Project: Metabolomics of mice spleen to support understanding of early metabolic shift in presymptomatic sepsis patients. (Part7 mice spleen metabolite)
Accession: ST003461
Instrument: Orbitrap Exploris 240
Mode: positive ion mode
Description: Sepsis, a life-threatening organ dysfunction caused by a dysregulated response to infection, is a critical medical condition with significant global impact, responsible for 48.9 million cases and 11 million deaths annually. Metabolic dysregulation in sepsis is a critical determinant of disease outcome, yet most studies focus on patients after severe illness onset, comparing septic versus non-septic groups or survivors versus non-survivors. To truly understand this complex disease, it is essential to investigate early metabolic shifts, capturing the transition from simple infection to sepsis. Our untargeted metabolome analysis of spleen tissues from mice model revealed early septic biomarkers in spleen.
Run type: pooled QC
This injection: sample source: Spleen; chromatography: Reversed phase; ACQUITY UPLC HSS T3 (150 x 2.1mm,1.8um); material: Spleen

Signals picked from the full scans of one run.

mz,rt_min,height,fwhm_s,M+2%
453.282,6.73,4.4e5,3,-
713.422,6.73,3.9e5,3,-
654.148,6.73,3.8e5,3,-
612.697,6.73,3.6e5,3,-
654.349,6.73,3.0e5,3,-
649.380,6.74,1.3e6,3,-
492.318,6.74,4.0e5,3,-
435.272,6.74,3.8e5,4,-
306.191,6.74,3.5e5,3,-
473.279,6.74,2.7e5,3,-
251.139,6.76,2.9e6,3,-
243.170,6.76,2.3e6,3,-
490.246,6.76,1.7e6,3,-
273.121,6.76,8.6e5,2,-
132.102,6.76,6.2e5,3,-
340.259,6.76,5.5e5,3,-
164.074,6.76,4.3e5,3,-
206.154,6.76,4.3e5,3,-
302.149,6.76,4.1e5,3,-
322.176,6.76,3.6e5,3,-
277.121,6.76,3.1e5,3,-
123.117,6.76,2.7e5,3,-
490.290,6.77,1.4e6,3,-
331.650,6.77,9.4e5,3,-
180.102,6.77,8.3e5,4,-
158.081,6.77,4.0e5,2,-
310.149,6.77,3.8e5,5,-
662.293,6.77,3.5e5,3,-
425.276,6.77,3.0e5,4,-
605.406,6.78,2.1e6,3,-
564.359,6.78,1.8e6,3,-
528.790,6.78,1.5e6,3,-
309.144,6.78,6.6e5,3,-
291.134,6.78,6.5e5,3,-
403.940,6.78,5.0e5,3,-
362.208,6.78,4.8e5,5,-
319.106,6.78,4.4e5,3,-
315.105,6.78,4.1e5,5,-
233.102,6.78,3.5e5,5,-
117.091,6.78,2.8e5,7,-
355.138,6.79,1.2e6,3,-
333.156,6.79,1.1e6,3,-
444.277,6.79,9.3e5,3,-
413.276,6.79,8.9e5,3,-
435.257,6.79,5.9e5,3,-
707.421,6.79,4.3e5,3,-
414.740,6.79,3.9e5,3,-
215.125,6.79,3.7e5,5,-
489.790,6.79,3.3e5,3,-
812.951,6.79,3.2e5,5,-
813.201,6.79,2.8e5,3,-
572.814,6.80,2.1e6,3,-
401.276,6.80,1.2e6,4,-
527.753,6.80,1.2e6,3,-
347.172,6.80,8.2e5,3,-
483.965,6.80,6.8e5,3,-
193.143,6.80,6.7e5,5,-
423.258,6.80,4.4e5,4,-
796.990,6.80,2.9e5,3,-
595.848,6.80,2.8e5,3,-
385.244,6.80,2.7e5,5,-
299.138,6.81,9.8e5,3,-
352.221,6.81,9.5e5,3,-
387.297,6.81,7.8e5,3,-
213.160,6.81,3.0e5,4,-
199.144,6.81,2.9e5,3,-
415.303,6.82,1.5e6,3,-
295.129,6.82,8.8e5,3,-
679.875,6.82,8.4e5,3,-
660.601,6.82,7.5e5,3,-
660.350,6.82,6.0e5,3,-
496.313,6.82,5.5e5,3,-
817.327,6.82,5.1e5,4,-
817.184,6.82,4.6e5,4,-
817.471,6.82,3.6e5,4,-
612.413,6.82,2.9e5,3,-
249.127,6.83,2.8e6,3,-
608.384,6.83,1.4e6,3,-
246.189,6.83,8.9e5,3,-
573.283,6.83,8.5e5,3,-
595.641,6.83,6.5e5,3,-
350.207,6.83,5.9e5,3,-
433.245,6.83,5.8e5,3,-
271.108,6.83,3.5e5,3,-
372.189,6.83,3.4e5,3,-
817.614,6.83,3.2e5,3,-
504.302,6.83,3.1e5,3,-
961.712,6.83,3.0e5,3,-
953.213,6.83,2.8e5,3,-
210.110,6.84,1.7e6,3,-
605.120,6.84,1.1e6,3,-
316.223,6.84,1.1e6,3,-
905.510,6.84,9.5e5,3,-
605.320,6.84,9.4e5,3,-
188.128,6.84,7.3e5,3,-
604.920,6.84,6.0e5,3,-
338.205,6.84,5.7e5,3,-
605.521,6.84,5.4e5,3,-
639.327,6.84,5.2e5,3,-
317.126,6.84,5.2e5,3,-
379.095,6.84,4.9e5,3,-
769.624,6.84,4.6e5,3,-
761.392,6.84,4.4e5,3,-
487.195,6.84,4.1e5,3,-
332.218,6.84,4.1e5,3,-
611.336,6.84,3.9e5,3,-
67.113,6.84,3.8e5,3,-
67.150,6.84,3.8e5,3,-
152.107,6.84,3.4e5,3,-
605.722,6.84,3.3e5,3,-
153.091,6.84,3.2e5,5,-
84.045,6.84,3.0e5,3,-
125.096,6.84,2.8e5,5,-
202.144,6.84,2.7e5,3,-
709.623,6.86,1.7e6,3,-
290.150,6.86,1.4e6,3,-
500.356,6.86,9.8e5,3,-
302.207,6.86,7.5e5,3,-
761.644,6.86,6.8e5,3,-
120.081,6.86,5.6e5,3,-
95.086,6.86,4.4e5,7,-
324.189,6.86,3.2e5,3,-
141.091,6.86,2.9e5,3,-
232.154,6.86,2.9e5,3,-
342.239,6.87,1.8e6,3,-
487.259,6.87,1.6e6,3,-
709.372,6.87,1.0e6,3,-
675.327,6.87,7.8e5,3,-
710.124,6.87,6.7e5,3,-
692.862,6.87,6.1e5,3,-
744.227,6.87,4.8e5,3,-
692.612,6.87,4.7e5,2,-
173.117,6.87,4.6e5,5,-
359.229,6.87,4.6e5,6,-
623.317,6.87,4.0e5,3,-
874.475,6.87,2.8e5,3,-
172.133,6.88,2.1e6,4,-
155.107,6.88,1.1e6,4,-
226.141,6.88,1.1e6,4,-
652.412,6.88,7.6e5,3,-
343.165,6.88,7.0e5,3,-
194.115,6.88,5.1e5,4,-
109.101,6.88,3.9e5,9,-
326.709,6.88,3.6e5,3,-
472.325,6.88,3.5e5,3,-
699.783,6.88,3.1e5,4,-
874.225,6.88,2.9e5,3,-
316.166,6.89,2.2e6,3,-
773.907,6.89,2.1e6,3,-
773.657,6.89,1.3e6,3,-
564.642,6.89,5.6e5,3,-
364.223,6.89,5.1e5,4,-
619.528,6.89,5.0e5,3,-
656.045,6.89,4.9e5,3,-
655.878,6.89,4.7e5,3,-
787.053,6.89,4.3e5,3,-
846.460,6.89,3.8e5,3,-
619.127,6.89,3.6e5,3,-
786.852,6.89,3.1e5,3,-
267.132,6.90,2.0e6,3,-
200.128,6.90,1.5e6,3,-
352.166,6.90,9.0e5,3,-
245.150,6.90,5.9e5,3,-
488.971,6.90,4.4e5,3,-
140.107,6.90,3.6e5,3,-
619.729,6.90,3.2e5,3,-
547.266,6.91,1.8e6,3,-
564.282,6.91,1.3e6,3,-
331.163,6.91,1.1e6,3,-
274.137,6.91,9.0e5,3,-
389.218,6.91,3.8e5,3,-
411.200,6.91,3.2e5,3,-
727.131,6.91,2.8e5,3,-
608.681,6.92,1.8e6,3,-
553.360,6.92,8.9e5,3,-
696.439,6.92,5.9e5,3,-
357.236,6.92,5.2e5,3,-
185.165,6.92,4.9e5,3,-
548.327,6.92,4.3e5,4,-
373.245,6.92,3.4e5,4,-
283.142,6.93,1.7e6,3,-
72.081,6.93,1.3e6,3,-
865.836,6.93,1.2e6,3,-
589.290,6.93,9.3e5,3,-
848.228,6.93,7.8e5,3,-
721.531,6.93,7.8e5,3,-
588.433,6.93,5.7e5,2,-
348.195,6.93,5.5e5,3,-
865.233,6.93,5.5e5,3,-
848.028,6.93,5.2e5,3,-
72.082,6.93,3.6e5,3,-
865.635,6.94,1.6e6,3,-
842.629,6.94,1.5e6,3,-
842.428,6.94,1.4e6,3,-
842.830,6.94,1.2e6,3,-
865.434,6.94,1.2e6,3,-
276.181,6.94,1.2e6,3,-
843.030,6.94,1.1e6,3,-
679.345,6.94,8.4e5,3,-
825.223,6.94,8.1e5,3,-
